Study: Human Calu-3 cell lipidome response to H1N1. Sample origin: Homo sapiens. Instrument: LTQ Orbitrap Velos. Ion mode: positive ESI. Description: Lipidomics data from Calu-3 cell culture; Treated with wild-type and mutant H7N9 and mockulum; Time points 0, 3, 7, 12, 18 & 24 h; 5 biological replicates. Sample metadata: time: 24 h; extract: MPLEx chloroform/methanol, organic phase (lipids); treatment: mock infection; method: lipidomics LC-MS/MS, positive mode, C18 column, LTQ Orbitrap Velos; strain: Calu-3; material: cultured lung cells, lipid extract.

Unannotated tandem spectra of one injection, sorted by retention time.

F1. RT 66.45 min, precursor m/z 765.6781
402.2414 9
479.5182 9
619.7286 100
620.7277 27
641.6479 53
642.6990 23
645.7854 7
668.6404 11
707.6348 11
747.7001 18

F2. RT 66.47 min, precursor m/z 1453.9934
576.5560 30
603.6529 24
604.6014 31
605.6189 24
849.4314 59
850.4810 80
851.5817 70
877.5103 56
878.5095 100
879.4977 49

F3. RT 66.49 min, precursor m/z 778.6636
183.9776 100
185.0861 31
186.0880 12
390.4786 6
522.5394 3
593.5223 4
654.7473 13
687.3387 3
735.6708 5
760.8582 3

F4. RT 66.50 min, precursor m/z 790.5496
184.0928 81
185.1768 9
477.5321 6
487.4450 8
493.8575 4
549.0126 7
605.6595 100
649.8157 8
731.2463 4
772.7289 16

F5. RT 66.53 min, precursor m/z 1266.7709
1042.5798 16
1052.6364 16
1205.9194 20
1211.4978 38
1230.2355 25
1231.4100 36
1237.9039 23
1248.5332 100
1249.2570 26
1253.1793 27

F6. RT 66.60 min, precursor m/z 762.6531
95.0845 13
109.1000 12
127.1102 11
184.0709 100
185.0745 13
463.3723 30
465.3880 37
491.4033 13
573.4803 9
601.5113 22

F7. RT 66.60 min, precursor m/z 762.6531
184.0258 100
185.9211 36
354.0746 31
443.1337 23
509.1599 22
552.9733 23
622.5530 29
690.5709 26
717.8226 44
720.4888 25

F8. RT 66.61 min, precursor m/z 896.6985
184.0315 52
278.8085 16
297.0041 17
528.3382 29
613.6907 35
643.2385 25
853.5607 100
871.5477 15
878.1829 22
878.8768 19

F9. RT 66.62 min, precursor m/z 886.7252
184.0597 33
371.3785 26
573.4047 24
634.6325 24
756.2452 29
763.6953 26
843.6434 23
844.8671 24
868.8279 100
869.9171 48

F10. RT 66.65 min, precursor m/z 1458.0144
602.6275 45
603.5706 42
604.6816 100
819.7566 47
851.7271 34
855.2448 60
894.0038 52
1097.1525 40
1350.6818 40
1440.2090 54

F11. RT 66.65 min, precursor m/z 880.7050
183.9845 100
184.9924 12
590.5251 3
592.6978 6
739.8251 20
820.7572 4
821.6713 9
824.2039 3
862.8401 8

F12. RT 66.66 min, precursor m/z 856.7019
183.9943 65
185.0621 17
186.0888 5
715.6875 100
831.3374 3
838.5719 6
839.1777 5

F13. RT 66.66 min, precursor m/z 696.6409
95.0845 12
294.3124 16
311.2906 100
312.3218 23
313.2695 50
423.3773 42
660.6442 7
661.5991 13
678.6661 68
696.6389 8

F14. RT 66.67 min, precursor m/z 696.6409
311.3103 22
313.2853 78
341.3873 8
395.4521 7
423.4306 98
661.0847 7
661.6986 100
678.7043 65
679.6357 93

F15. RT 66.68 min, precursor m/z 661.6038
95.0846 100
97.1002 57
109.1000 70
111.1157 26
121.0998 16
123.1155 39
135.1152 17
137.1308 17
349.3423 26
661.6048 100

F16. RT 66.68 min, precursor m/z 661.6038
239.1557 14
265.2081 9
303.3428 4
321.2891 14
331.2990 19
349.3529 100
377.2814 8
405.3640 35
587.7140 17
643.7325 9

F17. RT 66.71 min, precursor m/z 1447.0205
398.4553 72
576.0787 63
661.2709 100
727.6228 28
798.7090 31
1272.6785 29
1371.8107 51
1417.8331 40
1426.8671 64
1428.1400 69

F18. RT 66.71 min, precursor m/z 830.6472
184.0709 100
185.0745 17
186.0751 6
689.6347 11

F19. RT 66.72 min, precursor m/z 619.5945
95.0845 34
97.1001 100
109.0999 21
111.1156 44
121.0998 7
123.1155 11
125.1310 7
135.1154 6
137.1308 4
316.8937 5

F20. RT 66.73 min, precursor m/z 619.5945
135.1659 5
225.1972 5
247.1845 4
261.3067 5
263.2441 5
281.2245 13
297.2455 6
345.3584 53
363.3879 100
601.5065 5

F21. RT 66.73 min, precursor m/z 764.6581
95.0846 34
109.1000 34
184.0711 90
463.3727 32
464.3761 78
465.3824 92
466.3919 82
467.3947 73
602.5143 36
603.5189 100

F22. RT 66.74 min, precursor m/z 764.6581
342.3476 19
479.8609 21
577.7966 22
596.5042 29
619.6975 69
623.4858 34
641.6351 100
677.4304 25
707.2168 33
747.6985 30

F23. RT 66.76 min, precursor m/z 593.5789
95.0844 88
97.1001 58
99.1158 28
109.0998 65
111.1155 28
123.1155 39
239.2332 35
297.2751 30
310.3063 62
593.5792 100

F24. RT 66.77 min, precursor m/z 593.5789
127.0307 22
211.2698 26
225.2737 26
239.2574 51
263.2496 25
281.2531 100
309.1840 21
337.3800 52
353.4051 29
575.6579 32

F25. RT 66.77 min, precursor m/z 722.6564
184.0710 100
185.0744 29
186.0751 11
313.2696 4
338.3379 3
339.2855 6
423.3772 3

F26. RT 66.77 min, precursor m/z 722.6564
183.9707 13
185.0302 5
313.2709 14
339.2574 40
423.4482 44
449.3818 19
687.7566 100
705.5481 86
706.6224 7
722.6600 13

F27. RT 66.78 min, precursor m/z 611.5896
281.1172 3
283.2325 6
284.1906 4
355.0306 22
356.0155 35
357.1813 23
373.2630 5
555.3344 13
593.5829 100
594.4897 14

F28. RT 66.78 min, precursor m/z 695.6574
294.8356 69
309.2856 70
312.1100 100
369.3458 97
391.4295 62
560.1638 62
597.4385 48
622.0012 77
642.4490 91
677.6112 66

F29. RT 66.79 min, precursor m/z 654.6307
286.0252 5
297.2172 6
352.1802 5
370.3681 5
397.2809 6
526.8532 7
634.5952 5
636.7454 100
637.8738 7
645.2263 5

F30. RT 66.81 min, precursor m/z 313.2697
95.0845 34
97.1001 11
103.0742 5
109.0999 21
111.1152 3
123.1155 9
137.1308 4
239.2335 5
257.2443 19
313.2699 100

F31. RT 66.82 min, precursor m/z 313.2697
81.0597 12
95.0724 22
97.1175 12
109.0656 19
123.0641 15
125.0956 7
137.0808 12
221.1891 10
239.1701 91
257.1935 100

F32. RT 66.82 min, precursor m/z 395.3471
95.0845 14
97.1001 14
109.0999 11
111.1156 7
121.0997 9
123.1154 6
135.1151 8
149.1306 5
321.3112 8
395.3469 100

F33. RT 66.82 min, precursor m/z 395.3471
95.1287 6
109.0868 5
111.1263 6
123.1412 8
135.1590 9
163.1273 6
191.0748 8
303.3383 32
321.2904 100
377.4481 20

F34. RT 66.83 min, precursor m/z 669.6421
311.3748 23
312.3060 24
387.3848 16
523.5440 10
579.5825 7
582.4820 9
586.7350 6
609.6413 10
651.6745 100
652.7077 56

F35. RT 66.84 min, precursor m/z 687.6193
95.0845 40
97.1001 27
109.1000 32
111.1156 14
121.0998 20
123.1154 17
135.1152 20
265.2495 13
349.3423 16
687.6194 100

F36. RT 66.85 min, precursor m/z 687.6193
265.1860 32
321.3435 14
331.2869 23
349.3214 100
405.3599 57
423.3841 15
431.2968 19
613.6202 55
631.6257 13
669.5924 22

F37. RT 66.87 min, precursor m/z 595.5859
141.1405 48
156.1139 72
169.1735 48
198.1567 74
281.3423 60
298.2823 65
320.3472 91
338.3236 90
339.2887 47
577.4955 100

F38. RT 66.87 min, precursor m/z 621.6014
95.0844 31
96.0877 9
97.1000 100
98.1033 41
109.0998 23
111.1155 50
112.1190 21
125.1308 12
318.8922 8
621.6025 37

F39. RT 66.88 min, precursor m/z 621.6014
282.2407 14
345.2690 19
346.3883 48
347.3822 36
363.3023 32
364.2975 100
365.3845 69
375.4079 13
392.4238 16
393.4145 21

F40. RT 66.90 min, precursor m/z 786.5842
183.9805 100
392.3007 17
448.3128 7
471.3246 9
479.1579 6
504.4765 6
550.6646 5
576.4978 5
603.6177 7
768.8076 16

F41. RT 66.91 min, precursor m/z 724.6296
95.0844 40
109.0999 34
425.3565 99
439.3725 76
451.3722 100
453.3874 67
465.3873 34
479.4026 81
549.4803 97
563.4954 93

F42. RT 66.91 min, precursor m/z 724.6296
365.4446 56
387.2394 66
451.4233 66
549.6785 86
626.5972 98
637.7673 53
666.6429 100
669.3208 54
705.8243 92
707.6189 56

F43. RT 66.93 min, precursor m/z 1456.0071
603.6614 57
850.5240 48
852.7046 59
853.5839 52
854.6755 55
876.7164 66
878.5410 69
880.7480 100
1313.8772 48
1404.9894 58

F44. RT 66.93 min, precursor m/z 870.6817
184.0359 100
588.5281 3
589.6416 4
615.7621 4
842.1490 4
843.0132 3
851.8881 4
852.7318 7

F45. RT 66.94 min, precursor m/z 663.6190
95.0844 9
97.1000 15
109.0999 6
111.1155 9
339.2848 5
439.1971 17
495.2594 100
551.3206 52
607.3830 13
663.6125 8

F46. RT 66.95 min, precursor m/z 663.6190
339.2217 16
395.4381 5
551.3687 12
607.4061 100
608.4299 16
645.6306 64
646.7581 4

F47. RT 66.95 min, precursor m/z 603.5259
93.0689 28
95.0845 100
97.1001 48
107.0843 25
109.1000 62
111.1156 23
121.0997 62
123.1154 23
135.1152 56
149.1306 25

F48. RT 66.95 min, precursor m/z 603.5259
135.0845 7
163.1317 6
247.1377 18
265.1846 100
266.3026 6
321.3279 28
339.3607 5
529.5943 16
547.5666 4
585.6228 6

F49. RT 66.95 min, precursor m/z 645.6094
95.0844 39
97.1001 100
109.0999 30
111.1155 57
121.0997 14
123.1153 18
125.1309 14
135.1151 13
137.1306 8
645.6063 20

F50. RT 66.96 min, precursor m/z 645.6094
149.1164 10
205.1054 10
247.2515 10
307.2302 25
345.3067 53
363.3423 100
373.3963 14
389.3686 59
391.4658 34
627.6545 30

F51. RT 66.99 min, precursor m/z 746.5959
184.0358 100
364.3152 6
475.4182 8
600.6233 10
647.5015 10
686.5262 8
687.5814 8
727.7788 10
728.7650 10
736.9564 14

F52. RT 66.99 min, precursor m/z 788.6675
184.0657 100
369.2455 16
491.4754 19
505.2047 16
565.7253 11
747.7616 17
748.7356 43
753.7573 14
771.6721 26
780.4160 15

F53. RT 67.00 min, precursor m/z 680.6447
311.2596 9
339.2804 7
426.5248 6
620.7843 9
623.6716 7
624.5877 14
645.6147 6
662.6019 100
663.5278 40
664.8134 7

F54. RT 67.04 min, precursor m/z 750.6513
95.0845 13
109.0999 11
127.1102 11
184.0709 100
185.0745 20
451.3726 50
465.3878 31
479.4027 25
575.4956 16
589.5107 24

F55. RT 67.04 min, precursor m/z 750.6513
437.4098 8
451.4068 100
453.4232 6
465.4397 61
479.4496 51
493.4812 7
561.5594 18
575.5740 45
589.5413 74
733.6798 36

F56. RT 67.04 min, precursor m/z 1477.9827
95.0844 6
109.0998 5
121.0996 4
135.1150 4
176.9898 4
256.9552 11
265.2491 9
274.9654 100
601.5109 43
603.5260 41

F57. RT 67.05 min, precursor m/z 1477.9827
601.5599 37
602.6051 4
603.5863 31
857.6001 4
859.5669 4
875.5044 100
876.5428 13
877.5416 89

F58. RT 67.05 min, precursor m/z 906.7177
183.9922 100
592.5721 14
624.4507 12
723.5970 20
765.7367 12
847.6532 38
862.7440 12
863.6538 12
888.0557 40
888.8862 24

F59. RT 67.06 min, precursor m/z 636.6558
268.2962 100
286.3065 24
368.3836 28
618.6456 71
636.6577 11

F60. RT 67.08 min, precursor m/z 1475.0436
601.4778 56
855.4987 100
871.4220 65
872.5696 47
874.5208 88
875.5936 77
882.2333 90
897.5543 51
899.5670 56
900.4648 55

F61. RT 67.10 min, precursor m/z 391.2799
137.1557 26
195.2361 31
209.1044 35
265.2371 29
321.2398 87
331.1781 41
356.2214 34
373.1464 100
373.7636 53
381.2543 35

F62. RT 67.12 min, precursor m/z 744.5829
183.9767 100
462.3140 3
504.3890 6
603.5708 90
684.6033 5
685.5963 3
725.6782 4
726.6866 10

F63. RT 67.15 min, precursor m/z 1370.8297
666.5188 18
697.6725 20
700.9854 18
769.0312 24
1278.4530 24
1295.6774 19
1300.2365 18
1326.6628 100
1353.1808 25
1354.5844 19

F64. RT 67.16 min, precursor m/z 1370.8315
825.9414 43
1046.8046 37
1115.5695 57
1152.0770 39
1229.7312 44
1255.2281 39
1271.0514 68
1327.7025 36
1352.2095 65
1353.0393 100

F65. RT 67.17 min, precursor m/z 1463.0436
602.5465 25
859.7201 26
861.6459 100
862.6553 30
874.7267 29
876.5787 53
877.3926 27
885.4368 23
887.4690 21
1444.1306 26

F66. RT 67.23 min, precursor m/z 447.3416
85.1092 21
99.0749 15
141.0427 85
288.3294 18
289.1031 100
307.1706 28
319.3015 8
405.3398 11
429.4388 58
431.0201 17

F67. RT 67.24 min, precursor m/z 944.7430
95.0844 12
97.1000 6
109.1000 15
123.1152 5
146.9799 8
184.0710 100
185.0742 5
467.3654 17
551.4926 11
761.6397 6

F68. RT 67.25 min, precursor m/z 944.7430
520.6093 12
601.8704 18
761.8414 26
842.8962 13
881.5675 14
884.5839 46
885.6348 71
914.0597 19
926.1167 44
926.7935 100

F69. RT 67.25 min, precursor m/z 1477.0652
95.0846 22
109.0997 8
135.1155 8
176.9899 11
256.9559 23
274.9655 100
601.5079 12
602.5154 11
1161.6945 8
1298.2167 24

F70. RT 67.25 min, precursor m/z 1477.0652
599.5709 6
601.5365 36
602.5361 22
858.5858 5
873.5717 14
874.4852 15
875.5144 100
876.5243 86
877.6581 13
878.5244 10

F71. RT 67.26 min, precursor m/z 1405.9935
425.6701 44
741.8267 30
1021.6772 30
1161.7781 38
1260.6086 54
1299.3247 31
1345.9213 30
1347.9620 33
1388.0319 55
1405.9777 100

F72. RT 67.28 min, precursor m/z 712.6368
95.0845 21
109.0999 17
123.1155 9
183.1719 14
211.2028 13
239.2339 6
439.3730 54
467.4033 100
495.4343 81
523.4651 27

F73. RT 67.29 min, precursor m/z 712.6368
439.4107 49
467.4228 100
495.4530 88
523.4810 37
551.5681 5

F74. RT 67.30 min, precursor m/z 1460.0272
603.5488 88
841.5636 62
853.7676 90
857.4282 75
858.5737 93
879.5994 75
885.7351 89
1324.7109 65
1441.3934 100
1442.3124 71

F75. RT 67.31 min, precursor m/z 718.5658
184.0274 100
461.4451 25
462.4167 12
489.4178 61
490.4158 23
517.4926 45
518.5311 21
545.4951 26
546.5295 10
577.5760 30

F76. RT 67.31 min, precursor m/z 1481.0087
109.0997 5
256.9555 9
265.2488 8
274.9655 100
275.9695 8
276.9713 6
603.5259 31
604.5296 49
605.5330 24
1298.5146 7

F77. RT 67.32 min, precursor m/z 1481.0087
603.5941 28
604.5680 36
605.5679 12
859.5897 4
860.6505 7
876.7620 10
877.5660 78
878.5579 100
879.5637 43
880.5670 6

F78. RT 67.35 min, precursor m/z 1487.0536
867.4835 65
875.6730 24
885.4913 44
886.5126 57
911.6675 43
1270.4119 27
1333.0793 33
1427.1168 28
1447.5065 25
1469.3738 100

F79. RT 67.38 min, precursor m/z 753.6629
361.3091 22
362.2094 20
364.2908 30
365.2483 34
392.3369 100
393.3150 83
655.5779 26
695.6072 50
735.7361 58
736.7573 67

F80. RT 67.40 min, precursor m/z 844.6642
184.1537 100
593.4360 22
703.6108 19
785.7776 25
802.4816 21
808.7952 21
819.6323 18
822.3420 17
826.1740 29
827.0387 21

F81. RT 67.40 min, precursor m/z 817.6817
184.0230 100
185.0661 18
394.2841 3
632.6637 5
671.7838 8
676.7190 11
693.7484 15
799.7706 14
800.7474 6
801.7150 4

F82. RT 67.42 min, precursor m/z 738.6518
95.0846 32
109.1001 21
155.1412 19
439.3733 100
465.3884 60
467.4035 60
493.4193 78
521.4496 41
549.4812 89
577.5121 21

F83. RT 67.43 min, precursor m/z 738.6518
439.3821 77
440.0063 6
465.4647 37
467.4452 62
493.4837 50
495.5378 4
521.4635 34
549.5066 100
577.5801 28
721.7339 17

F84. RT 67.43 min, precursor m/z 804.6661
184.0134 100
185.0482 25
186.0302 11
549.5258 4
605.6692 3
619.6174 4
633.6826 7
663.8219 3
786.7333 5
787.7743 4

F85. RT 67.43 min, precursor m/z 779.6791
146.9799 27
164.0067 8
184.0708 100
185.0739 12
186.0748 18
389.2990 8
515.3990 6
597.4679 12
654.2157 6
737.5283 9

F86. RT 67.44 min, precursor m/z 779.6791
392.3421 95
597.6443 26
604.6782 26
639.6953 49
656.6339 67
683.8469 39
721.6567 100
737.5879 33
745.8602 58
762.9543 58

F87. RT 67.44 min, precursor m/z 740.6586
440.3766 100
441.3792 64
466.3916 48
467.3967 67
468.4073 40
469.4108 42
494.4219 42
495.4259 57
550.4828 43
551.4875 81

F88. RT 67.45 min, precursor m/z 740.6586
440.3928 72
441.4204 62
467.4572 67
468.4807 36
469.4571 37
495.4973 48
550.5715 46
551.5446 100
579.5958 53
723.7572 42

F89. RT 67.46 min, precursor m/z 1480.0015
95.0845 6
109.0999 4
256.9555 12
265.2494 11
274.9657 100
601.5107 5
602.5146 5
603.5265 78
604.5293 6
877.4882 4

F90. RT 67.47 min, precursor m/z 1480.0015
601.5596 8
602.5773 7
603.5550 38
604.5408 7
859.5077 4
875.5209 17
876.5298 20
877.5059 100
878.4973 20
879.4844 5

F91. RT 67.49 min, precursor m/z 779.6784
395.3019 32
522.6237 16
536.6075 16
629.3692 26
640.1122 18
655.6365 29
720.4998 15
737.9127 24
744.8981 42
761.6127 100

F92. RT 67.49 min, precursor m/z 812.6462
106.8914 3
184.0707 100
197.0765 3
207.9951 28
339.2838 11
605.5340 4
627.5211 3

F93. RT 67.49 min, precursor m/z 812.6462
183.9906 55
207.9784 43
474.4121 78
508.5631 31
534.5059 32
605.5936 88
714.5984 73
725.5754 47
753.6594 100
794.6982 33

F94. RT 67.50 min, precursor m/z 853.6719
184.0743 22
562.0626 7
597.5443 6
670.7389 7
712.6444 13
794.7200 100
795.5177 5
810.5770 37
811.6552 7
835.4783 14

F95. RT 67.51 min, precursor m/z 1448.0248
847.4751 96
848.4948 43
849.6584 100
850.5769 67
873.5798 57
874.5128 57
875.6821 46
1165.6748 69
1320.6178 39
1406.2258 41

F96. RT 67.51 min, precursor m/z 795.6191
197.0465 100
585.6646 17
599.6512 15
611.5266 15
671.6083 12
685.6428 12
699.3651 11
713.7311 18
763.6788 31
777.7118 19

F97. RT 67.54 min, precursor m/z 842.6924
184.0766 100
490.3097 17
520.5748 8
523.7631 8
586.2874 17
616.2375 11
778.8129 18
785.4889 14
820.5680 25
825.0256 14

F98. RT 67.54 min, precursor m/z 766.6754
95.0844 36
184.0708 42
465.3877 37
466.3911 100
467.3944 88
494.4218 53
495.4251 58
576.4988 31
577.5025 55
605.5330 31

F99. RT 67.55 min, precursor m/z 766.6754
465.4701 53
466.5443 46
467.4614 71
495.5119 78
577.6120 50
605.7328 36
620.6498 69
642.6992 68
707.5483 100
749.7336 63

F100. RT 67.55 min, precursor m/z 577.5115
95.0844 53
97.1000 25
109.0998 39
111.1154 12
121.0996 20
123.1153 19
135.1150 20
239.2334 13
265.2490 20
577.5107 100

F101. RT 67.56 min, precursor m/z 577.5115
135.0257 8
137.0770 8
237.1495 9
239.1747 58
247.2864 25
265.2026 100
266.2050 11
313.2922 19
321.2654 26
503.5328 9

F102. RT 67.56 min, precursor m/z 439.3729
95.0844 34
97.1000 8
109.0998 45
123.1153 11
127.1101 57
137.1306 7
239.2338 14
327.0738 5
383.1360 8
439.3723 100

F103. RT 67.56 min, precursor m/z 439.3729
109.0571 18
123.0857 16
127.0483 52
137.0396 14
155.1152 14
183.1658 5
211.1451 11
221.2601 10
239.1651 100
383.2030 9

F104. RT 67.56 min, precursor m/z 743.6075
95.0844 41
109.0999 33
127.1101 29
184.0708 68
439.3723 55
461.3532 17
465.3871 46
487.3686 17
577.5112 37
743.6055 100

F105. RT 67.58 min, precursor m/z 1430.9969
579.5176 100
623.5441 33
853.5096 58
854.7529 80
855.6776 84
1056.9489 33
1332.5717 34
1398.1571 30
1413.6978 42
1414.5933 77

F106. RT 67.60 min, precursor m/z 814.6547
184.0228 100
184.9904 6
392.3053 8
476.4188 6
477.5051 20
493.5376 9
494.4800 12
756.7758 7
797.7578 26
798.7079 21

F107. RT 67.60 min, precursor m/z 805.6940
146.9802 7
184.0707 100
185.0742 23
186.0752 19
336.8277 3
396.6939 3
682.6334 5
759.3026 4

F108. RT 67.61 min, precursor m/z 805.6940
489.4438 14
527.4486 14
535.4225 30
578.5021 17
682.8092 100
720.7855 17
763.7960 40
775.5391 33
777.5181 14
788.8929 52

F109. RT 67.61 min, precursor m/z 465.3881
95.0845 64
97.1001 32
109.0999 73
121.0997 39
123.1154 15
127.1102 79
135.1152 38
149.1305 18
265.2491 20
465.3878 100

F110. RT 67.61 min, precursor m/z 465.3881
127.0895 25
135.0363 10
149.0963 8
155.1692 8
201.1876 8
237.2053 12
247.2271 18
265.2141 100
321.2645 14
391.3791 7

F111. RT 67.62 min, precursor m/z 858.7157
184.0062 71
184.9831 14
185.9924 5
585.6283 6
717.6970 100
840.9708 5

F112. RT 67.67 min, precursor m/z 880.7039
184.0134 100
283.3542 4
614.5465 5
697.5521 6
739.7123 9
820.6903 26
821.7699 41
837.7916 6

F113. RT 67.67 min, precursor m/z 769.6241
184.0712 9
265.2498 3
465.3884 22
487.3695 19
493.4193 4
575.4971 4
597.4784 4
603.5269 11
625.5090 9
769.6230 100

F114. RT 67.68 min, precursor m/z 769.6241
465.3987 10
487.3917 100
513.4093 5
515.4424 17
569.4823 5
597.5176 29
603.5582 12
625.5499 73
628.7020 6
710.5575 8

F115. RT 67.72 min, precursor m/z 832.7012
183.9483 100
185.0294 21
186.0453 7
647.7424 6
690.8666 7
691.6423 54
773.5747 3
814.6686 7

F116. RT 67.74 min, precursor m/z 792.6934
146.9799 6
184.0708 100
185.0742 11
492.4063 12
493.4123 17
494.4210 12
495.4247 13
521.4399 7
602.5148 7
603.5179 16

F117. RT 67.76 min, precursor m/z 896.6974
464.4246 52
483.5445 57
613.5117 90
689.7140 67
836.9084 100
837.7755 80
878.0813 75
879.0491 69
879.7802 59
894.2755 54

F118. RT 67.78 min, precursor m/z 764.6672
465.4512 100
467.4409 20
491.4771 15
493.4527 16
547.5356 3
575.5587 25
577.5808 4
603.5806 54
747.6797 19
